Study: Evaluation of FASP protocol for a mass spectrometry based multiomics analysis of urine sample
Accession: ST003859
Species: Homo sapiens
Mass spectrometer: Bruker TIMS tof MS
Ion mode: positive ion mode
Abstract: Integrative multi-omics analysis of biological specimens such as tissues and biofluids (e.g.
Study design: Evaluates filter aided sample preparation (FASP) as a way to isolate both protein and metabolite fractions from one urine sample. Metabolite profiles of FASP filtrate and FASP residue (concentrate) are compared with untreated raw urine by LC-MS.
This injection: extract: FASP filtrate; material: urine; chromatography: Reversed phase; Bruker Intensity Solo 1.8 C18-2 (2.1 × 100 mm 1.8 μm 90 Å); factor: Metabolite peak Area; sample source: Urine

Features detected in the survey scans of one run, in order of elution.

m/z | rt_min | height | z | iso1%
138.090 | 7.06 | 3.3e3 | - | -
70.065 | 7.06 | 2.5e3 | - | -
134.058 | 7.06 | 2.0e3 | - | -
342.113 | 7.06 | 1.9e3 | - | -
227.080 | 7.06 | 1.8e3 | - | -
334.172 | 7.06 | 1.7e3 | - | -
37.007 | 7.06 | 1.7e3 | - | -
383.077 | 7.07 | 6.8e3 | - | -
459.275 | 7.07 | 6.7e3 | 1 | 29
152.069 | 7.07 | 5.2e3 | - | -
280.118 | 7.07 | 3.5e3 | 1 | 30
287.156 | 7.07 | 2.4e3 | - | -
401.136 | 7.07 | 1.9e3 | - | -
259.097 | 7.07 | 1.8e3 | - | -
481.256 | 7.08 | 7.8e3 | 1 | 22
362.080 | 7.08 | 4.7e3 | - | -
164.068 | 7.08 | 4.5e3 | 1 | 17
349.135 | 7.08 | 2.9e3 | 1 | 27
272.090 | 7.08 | 1.9e3 | - | -
281.096 | 7.08 | 1.9e3 | - | -
251.136 | 7.09 | 9.3e3 | 1 | 17
283.112 | 7.09 | 7.0e3 | - | -
328.183 | 7.09 | 3.7e3 | 1 | 25
394.204 | 7.09 | 3.0e3 | - | -
62.059 | 7.09 | 2.4e3 | - | -
449.158 | 7.09 | 2.2e3 | - | -
298.161 | 7.09 | 1.9e3 | - | -
330.132 | 7.09 | 1.9e3 | - | -
213.109 | 7.10 | 7.5e3 | 1 | 18
309.138 | 7.10 | 5.0e3 | 1 | 26
371.140 | 7.10 | 4.5e3 | 1 | 35
452.152 | 7.10 | 3.8e3 | 1 | 40
277.114 | 7.10 | 2.8e3 | - | -
336.153 | 7.10 | 2.7e3 | - | -
60.080 | 7.10 | 2.3e3 | - | -
323.063 | 7.10 | 2.3e3 | 1 | 32
339.100 | 7.10 | 1.9e3 | - | -
393.074 | 7.10 | 1.9e3 | - | -
241.102 | 7.10 | 1.9e3 | - | -
457.108 | 7.11 | 4.8e3 | 1 | 22
241.086 | 7.11 | 2.7e3 | - | -
356.094 | 7.11 | 2.6e3 | - | -
85.028 | 7.11 | 2.3e3 | - | -
616.217 | 7.12 | 2.7e3 | 1 | 31
306.073 | 7.12 | 1.9e3 | - | -
193.084 | 7.13 | 3.8e3 | - | -
470.215 | 7.13 | 3.8e3 | 1 | 35
324.104 | 7.13 | 1.9e3 | - | -
335.192 | 7.13 | 1.8e3 | - | -
466.166 | 7.13 | 1.7e3 | - | -
320.125 | 7.14 | 5.9e3 | 1 | 21
460.233 | 7.14 | 4.9e3 | 1 | 24
516.202 | 7.14 | 3.4e3 | 1 | 30
192.099 | 7.14 | 3.3e3 | - | -
465.188 | 7.14 | 2.7e3 | - | -
148.110 | 7.14 | 2.7e3 | - | -
233.126 | 7.14 | 2.4e3 | - | -
120.079 | 7.14 | 1.8e3 | - | -
175.121 | 7.15 | 7.3e3 | 1 | 16
195.063 | 7.15 | 4.8e3 | - | -
297.141 | 7.15 | 4.4e3 | 1 | 19
191.116 | 7.15 | 3.5e3 | - | -
197.126 | 7.15 | 3.3e3 | - | -
259.072 | 7.15 | 2.2e3 | - | -
514.258 | 7.15 | 2.2e3 | 1 | 42
396.164 | 7.15 | 1.9e3 | - | -
132.100 | 7.15 | 1.8e3 | - | -
301.081 | 7.15 | 5.8e3 | 1 | 19
379.207 | 7.15 | 4.7e3 | 1 | 26
318.177 | 7.15 | 3.6e3 | - | -
371.093 | 7.15 | 2.9e3 | - | -
261.122 | 7.15 | 2.4e3 | - | -
369.113 | 7.16 | 2.2e3 | - | -
296.182 | 7.16 | 2.0e3 | - | -
419.197 | 7.16 | 1.9e3 | 1 | 25
373.145 | 7.17 | 4.3e3 | - | -
391.095 | 7.17 | 2.6e3 | - | -
255.077 | 7.17 | 2.1e3 | - | -
202.141 | 7.17 | 1.9e3 | - | -
166.084 | 7.17 | 1.9e3 | - | -
149.058 | 7.17 | 1.9e3 | - | -
227.161 | 7.18 | 3.8e3 | - | -
197.115 | 7.18 | 3.2e3 | - | -
637.325 | 7.18 | 2.6e3 | 1 | 34
461.296 | 7.18 | 2.5e3 | 1 | 29
226.152 | 7.18 | 2.1e3 | - | -
58.994 | 7.18 | 2.1e3 | - | -
270.166 | 7.18 | 2.0e3 | - | -
372.233 | 7.19 | 2.6e3 | 1 | 28
303.151 | 7.19 | 1.9e3 | - | -
211.167 | 7.19 | 1.8e3 | - | -
463.172 | 7.19 | 1.8e3 | - | -
294.168 | 7.19 | 1.7e3 | - | -
209.151 | 7.20 | 3.9e3 | 1 | 15
403.191 | 7.20 | 3.7e3 | - | -
183.063 | 7.20 | 3.1e3 | - | -
165.052 | 7.20 | 2.9e3 | - | -
294.166 | 7.20 | 2.0e3 | - | -
490.280 | 7.20 | 1.9e3 | - | -
340.208 | 7.20 | 1.9e3 | 1 | 37
274.065 | 7.21 | 9.1e3 | 1 | 17
145.027 | 7.21 | 7.2e3 | - | -
468.145 | 7.21 | 6.4e3 | 1 | 26
425.173 | 7.21 | 3.2e3 | 1 | 29
63.022 | 7.21 | 3.1e3 | - | -
237.072 | 7.21 | 2.5e3 | - | -
62.014 | 7.21 | 1.9e3 | - | -
117.032 | 7.21 | 1.8e3 | - | -
380.177 | 7.22 | 4.9e3 | 1 | 23
89.038 | 7.22 | 4.2e3 | - | -
247.097 | 7.22 | 3.2e3 | - | -
61.007 | 7.22 | 2.1e3 | - | -
183.099 | 7.22 | 2.0e3 | - | -
260.182 | 7.23 | 7.7e3 | 1 | 12
503.300 | 7.23 | 5.9e3 | 1 | 25
306.169 | 7.23 | 3.4e3 | - | -
525.282 | 7.24 | 7.8e3 | 1 | 20
388.228 | 7.24 | 4.6e3 | 1 | 25
261.130 | 7.24 | 4.0e3 | - | -
204.061 | 7.24 | 3.6e3 | - | -
357.113 | 7.24 | 2.2e3 | - | -
258.120 | 7.25 | 2.8e3 | 1 | 29
137.058 | 7.25 | 1.8e3 | - | -
302.138 | 7.27 | 7.1e3 | 1 | 21
147.075 | 7.27 | 6.9e3 | - | -
259.104 | 7.27 | 5.0e3 | - | -
285.112 | 7.27 | 3.2e3 | - | -
207.099 | 7.27 | 2.9e3 | - | -
107.048 | 7.27 | 2.7e3 | - | -
218.119 | 7.27 | 2.0e3 | - | -
211.142 | 7.28 | 8.2e3 | - | -
304.146 | 7.28 | 6.0e3 | 1 | 12
327.110 | 7.28 | 5.0e3 | 1 | 27
79.053 | 7.28 | 4.6e3 | - | -
369.077 | 7.28 | 4.2e3 | 1 | 18
269.133 | 7.28 | 2.7e3 | - | -
175.084 | 7.28 | 2.6e3 | - | -
354.223 | 7.28 | 2.1e3 | - | -
427.118 | 7.28 | 1.8e3 | - | -
385.154 | 7.28 | 1.8e3 | - | -
251.088 | 7.28 | 1.7e3 | - | -
374.249 | 7.29 | 4.2e3 | 1 | 34
298.161 | 7.29 | 4.2e3 | 1 | 18
174.053 | 7.29 | 2.9e3 | - | -
315.224 | 7.29 | 2.0e3 | - | -
432.095 | 7.29 | 2.0e3 | - | -
182.079 | 7.30 | 5.5e3 | - | -
241.095 | 7.30 | 3.7e3 | - | -
195.110 | 7.30 | 2.8e3 | - | -
290.138 | 7.30 | 2.0e3 | - | -
342.081 | 7.30 | 1.9e3 | - | -
158.058 | 7.31 | 8.8e3 | - | -
629.225 | 7.31 | 2.8e3 | 1 | 39
129.064 | 7.32 | 7.6e3 | - | -
504.259 | 7.32 | 2.2e3 | - | -
169.047 | 7.33 | 1.8e3 | - | -
366.150 | 7.33 | 3.6e3 | 1 | 33
243.131 | 7.33 | 1.8e3 | - | -
283.123 | 7.34 | 9.0e3 | 1 | 18
431.092 | 7.34 | 7.2e3 | - | -
170.043 | 7.34 | 4.8e3 | 1 | 17
236.089 | 7.34 | 2.4e3 | - | -
294.140 | 7.34 | 1.8e3 | - | -
207.062 | 7.34 | 1.7e3 | - | -
244.115 | 7.35 | 5.0e3 | 1 | 23
203.125 | 7.35 | 2.4e3 | - | -
452.144 | 7.35 | 1.9e3 | - | -
496.175 | 7.36 | 6.3e3 | 1 | 32
350.083 | 7.36 | 5.9e3 | 1 | 19
360.208 | 7.36 | 4.4e3 | - | -
393.135 | 7.36 | 4.1e3 | - | -
239.086 | 7.36 | 4.0e3 | 1 | 23
561.187 | 7.36 | 3.4e3 | - | -
391.095 | 7.36 | 3.1e3 | 1 | 22
157.084 | 7.36 | 2.6e3 | - | -
199.142 | 7.36 | 2.4e3 | - | -
362.166 | 7.37 | 9.1e3 | 1 | 39
569.307 | 7.37 | 6.2e3 | 1 | 23
246.150 | 7.37 | 3.5e3 | - | -
547.326 | 7.37 | 3.5e3 | 1 | 29
121.027 | 7.37 | 3.1e3 | - | -
167.105 | 7.37 | 2.8e3 | - | -
209.151 | 7.37 | 2.7e3 | - | -
65.038 | 7.37 | 2.4e3 | - | -
323.120 | 7.37 | 2.0e3 | - | -
371.127 | 7.37 | 1.9e3 | - | -
243.110 | 7.37 | 1.7e3 | - | -
395.151 | 7.38 | 3.4e3 | - | -
149.021 | 7.38 | 3.1e3 | - | -
441.133 | 7.38 | 3.1e3 | 1 | 33
149.094 | 7.38 | 2.7e3 | - | -
444.230 | 7.38 | 2.1e3 | - | -
229.116 | 7.38 | 2.0e3 | - | -
224.053 | 7.38 | 1.7e3 | - | -
328.208 | 7.39 | 9.3e3 | - | -
209.126 | 7.39 | 6.7e3 | - | -
353.203 | 7.39 | 4.0e3 | 1 | 16
267.976 | 7.39 | 3.2e3 | - | -
265.978 | 7.39 | 3.1e3 | - | -
237.120 | 7.39 | 2.3e3 | - | -
405.168 | 7.39 | 2.3e3 | - | -
166.084 | 7.39 | 2.3e3 | - | -
539.205 | 7.39 | 1.9e3 | - | -
285.002 | 7.39 | 1.8e3 | - | -
227.136 | 7.40 | 4.0e3 | 1 | 16
181.131 | 7.40 | 3.9e3 | - | -
338.192 | 7.40 | 3.2e3 | - | -
556.232 | 7.40 | 2.5e3 | - | -
252.156 | 7.40 | 2.2e3 | - | -
283.004 | 7.40 | 2.2e3 | - | -
153.137 | 7.40 | 2.0e3 | - | -
327.155 | 7.41 | 8.4e3 | 1 | 23
345.165 | 7.41 | 2.7e3 | 1 | 28
295.129 | 7.41 | 2.5e3 | - | -
329.170 | 7.42 | 9.7e3 | 1 | 23
423.193 | 7.42 | 5.0e3 | 1 | 24
228.120 | 7.42 | 4.3e3 | - | -
352.208 | 7.43 | 3.4e3 | - | -
453.179 | 7.43 | 2.2e3 | - | -
333.114 | 7.43 | 2.1e3 | - | -
218.040 | 7.43 | 2.0e3 | - | -
355.096 | 7.43 | 1.7e3 | - | -
264.156 | 7.44 | 7.2e3 | 1 | 17
196.058 | 7.44 | 4.6e3 | - | -
216.157 | 7.44 | 4.2e3 | 1 | 17
255.131 | 7.44 | 3.9e3 | - | -
523.211 | 7.44 | 3.3e3 | 1 | 35
301.118 | 7.45 | 4.8e3 | - | -
371.092 | 7.45 | 4.1e3 | 1 | 25
277.150 | 7.45 | 2.7e3 | - | -
264.084 | 7.45 | 2.5e3 | - | -
482.160 | 7.45 | 2.4e3 | 1 | 37
138.089 | 7.45 | 2.0e3 | - | -
351.064 | 7.45 | 1.9e3 | - | -
195.062 | 7.46 | 3.7e3 | - | -
256.188 | 7.46 | 2.2e3 | - | -
238.177 | 7.46 | 2.2e3 | - | -
393.074 | 7.46 | 1.7e3 | - | -
338.083 | 7.47 | 3.0e3 | - | -
144.042 | 7.47 | 2.1e3 | - | -
146.058 | 7.47 | 2.0e3 | - | -
405.076 | 7.48 | 8.2e3 | - | -
361.135 | 7.48 | 7.2e3 | 1 | 25
70.064 | 7.48 | 5.7e3 | - | -
414.197 | 7.48 | 3.9e3 | 1 | 28
182.079 | 7.48 | 1.9e3 | - | -
63.022 | 7.48 | 1.9e3 | - | -
304.153 | 7.49 | 3.8e3 | 1 | 24
369.147 | 7.49 | 2.9e3 | 1 | 33
243.167 | 7.49 | 2.6e3 | - | -
89.038 | 7.49 | 2.3e3 | - | -
179.068 | 7.49 | 2.2e3 | - | -
118.063 | 7.49 | 2.2e3 | - | -
313.140 | 7.49 | 2.0e3 | - | -
74.014 | 7.49 | 1.8e3 | - | -
281.110 | 7.50 | 6.2e3 | - | -
225.157 | 7.50 | 5.0e3 | - | -
213.109 | 7.50 | 4.8e3 | - | -
91.053 | 7.50 | 2.8e3 | - | -
613.332 | 7.50 | 2.7e3 | - | -
303.091 | 7.50 | 2.6e3 | - | -
76.038 | 7.50 | 2.3e3 | - | -
331.150 | 7.50 | 1.9e3 | - | -
153.125 | 7.50 | 1.8e3 | - | -
608.377 | 7.51 | 6.8e3 | 1 | 32
360.208 | 7.51 | 4.2e3 | 1 | 20
369.113 | 7.51 | 3.9e3 | 1 | 32
391.095 | 7.51 | 3.4e3 | - | -
468.236 | 7.51 | 2.8e3 | 1 | 32
170.042 | 7.51 | 2.8e3 | - | -
316.150 | 7.51 | 2.2e3 | - | -
278.099 | 7.51 | 2.1e3 | - | -
591.350 | 7.51 | 1.8e3 | - | -
559.268 | 7.52 | 2.1e3 | 1 | 55
281.146 | 7.52 | 2.0e3 | - | -
232.056 | 7.52 | 1.8e3 | - | -
277.114 | 7.53 | 3.4e3 | 1 | 28
135.042 | 7.53 | 3.3e3 | - | -
167.068 | 7.53 | 1.9e3 | - | -
406.080 | 7.53 | 1.9e3 | - | -
388.264 | 7.53 | 1.8e3 | - | -
245.125 | 7.53 | 1.8e3 | - | -
427.058 | 7.54 | 3.1e3 | - | -
210.074 | 7.54 | 2.5e3 | - | -
358.217 | 7.55 | 5.3e3 | 1 | 22
612.239 | 7.55 | 2.9e3 | 1 | 30
331.098 | 7.55 | 2.6e3 | - | -
368.202 | 7.55 | 1.9e3 | 1 | 37
342.198 | 7.56 | 4.1e3 | - | -
235.094 | 7.56 | 2.1e3 | - | -
411.122 | 7.56 | 2.0e3 | - | -
238.104 | 7.57 | 3.9e3 | - | -
387.121 | 7.57 | 3.9e3 | 1 | 20
279.130 | 7.57 | 3.9e3 | - | -
227.172 | 7.57 | 3.9e3 | - | -
354.223 | 7.57 | 2.9e3 | - | -
209.126 | 7.57 | 1.9e3 | - | -
203.068 | 7.58 | 4.6e3 | 1 | 20
205.083 | 7.58 | 3.6e3 | - | -
220.094 | 7.58 | 3.0e3 | 1 | 21
383.125 | 7.58 | 2.8e3 | - | -
239.136 | 7.58 | 2.6e3 | - | -
265.103 | 7.58 | 2.1e3 | - | -
220.134 | 7.58 | 1.9e3 | - | -
107.048 | 7.58 | 1.9e3 | - | -
237.182 | 7.58 | 1.9e3 | - | -
251.125 | 7.58 | 1.8e3 | - | -
382.166 | 7.58 | 1.7e3 | - | -
157.063 | 7.58 | 1.7e3 | - | -
189.110 | 7.58 | 1.7e3 | - | -
373.143 | 7.58 | 1.7e3 | - | -
185.057 | 7.59 | 6.3e3 | - | -
121.063 | 7.59 | 5.3e3 | - | -
62.059 | 7.59 | 2.5e3 | - | -
289.084 | 7.59 | 1.8e3 | - | -
433.107 | 7.60 | 7.5e3 | 1 | 22
350.082 | 7.60 | 6.6e3 | 1 | 23
291.083 | 7.60 | 2.2e3 | - | -
446.141 | 7.60 | 2.1e3 | - | -
214.055 | 7.60 | 2.1e3 | - | -
177.037 | 7.60 | 1.9e3 | - | -
194.063 | 7.61 | 6.4e3 | - | -
46.065 | 7.61 | 4.0e3 | - | -
257.077 | 7.61 | 4.0e3 | - | -
458.251 | 7.61 | 3.3e3 | - | -
84.043 | 7.61 | 2.6e3 | - | -
474.246 | 7.61 | 2.4e3 | - | -
349.171 | 7.61 | 1.7e3 | - | -
369.234 | 7.61 | 9.1e3 | 1 | 20
441.133 | 7.61 | 3.4e3 | - | -
374.249 | 7.61 | 1.9e3 | - | -
383.093 | 7.61 | 1.7e3 | - | -
456.235 | 7.62 | 8.6e3 | 1 | 33
652.403 | 7.62 | 3.0e3 | 1 | 30
175.073 | 7.62 | 2.9e3 | - | -
387.196 | 7.62 | 2.7e3 | - | -
335.069 | 7.62 | 2.0e3 | - | -
199.019 | 7.63 | 8.1e3 | 1 | 9
591.160 | 7.63 | 5.6e3 | 1 | 31
174.053 | 7.63 | 4.0e3 | 1 | 16
159.027 | 7.63 | 3.1e3 | - | -
407.138 | 7.63 | 2.2e3 | - | -
349.085 | 7.63 | 2.0e3 | - | -
324.140 | 7.63 | 1.7e3 | - | -
231.062 | 7.64 | 6.8e3 | - | -
148.058 | 7.64 | 5.2e3 | - | -
175.146 | 7.64 | 4.5e3 | - | -
237.069 | 7.64 | 4.2e3 | - | -
305.182 | 7.64 | 3.9e3 | 1 | 22
248.088 | 7.64 | 3.7e3 | 1 | 29
413.145 | 7.64 | 3.5e3 | 2 | 41
173.058 | 7.64 | 3.0e3 | - | -
84.043 | 7.64 | 2.6e3 | - | -
318.223 | 7.64 | 2.6e3 | - | -
301.139 | 7.64 | 2.2e3 | - | -
484.178 | 7.64 | 1.8e3 | - | -
211.167 | 7.65 | 4.3e3 | 1 | 19
193.156 | 7.65 | 2.4e3 | - | -
427.189 | 7.65 | 1.7e3 | - | -
334.088 | 7.66 | 4.7e3 | - | -
435.247 | 7.66 | 2.4e3 | - | -
133.099 | 7.66 | 2.3e3 | - | -
327.103 | 7.66 | 2.2e3 | - | -
369.185 | 7.66 | 2.0e3 | - | -
475.319 | 7.67 | 7.0e3 | 1 | 24
285.181 | 7.67 | 5.1e3 | - | -
326.192 | 7.67 | 4.9e3 | 1 | 25
206.077 | 7.67 | 3.2e3 | 1 | 16
325.131 | 7.67 | 1.7e3 | - | -
363.160 | 7.68 | 3.6e3 | 1 | 19
187.130 | 7.69 | 7.2e3 | 1 | 13
169.120 | 7.70 | 7.5e3 | - | -
205.141 | 7.70 | 5.7e3 | 1 | 18
345.150 | 7.70 | 3.7e3 | 1 | 23
215.125 | 7.71 | 4.7e3 | 1 | 16
376.264 | 7.71 | 4.4e3 | 1 | 26
60.080 | 7.71 | 2.3e3 | - | -
141.126 | 7.71 | 2.0e3 | - | -
259.141 | 7.71 | 1.7e3 | - | -
403.152 | 7.72 | 9.6e3 | 1 | 24
184.095 | 7.72 | 8.6e3 | 1 | 10
303.151 | 7.72 | 7.6e3 | 1 | 31
81.069 | 7.72 | 6.2e3 | - | -
385.108 | 7.72 | 5.0e3 | 1 | 25
109.063 | 7.72 | 3.4e3 | - | -
381.170 | 7.72 | 3.0e3 | - | -
239.137 | 7.72 | 2.4e3 | - | -
77.038 | 7.72 | 2.0e3 | - | -
172.058 | 7.72 | 1.8e3 | - | -
397.105 | 7.73 | 6.2e3 | - | -
496.175 | 7.73 | 5.2e3 | 1 | 30
79.053 | 7.73 | 2.4e3 | - | -
352.171 | 7.73 | 1.8e3 | - | -
211.141 | 7.74 | 4.6e3 | - | -
51.022 | 7.74 | 2.6e3 | - | -
50.015 | 7.74 | 2.5e3 | - | -
177.052 | 7.74 | 2.3e3 | - | -
61.009 | 7.74 | 2.2e3 | - | -
325.126 | 7.74 | 1.9e3 | - | -
209.078 | 7.75 | 5.5e3 | - | -
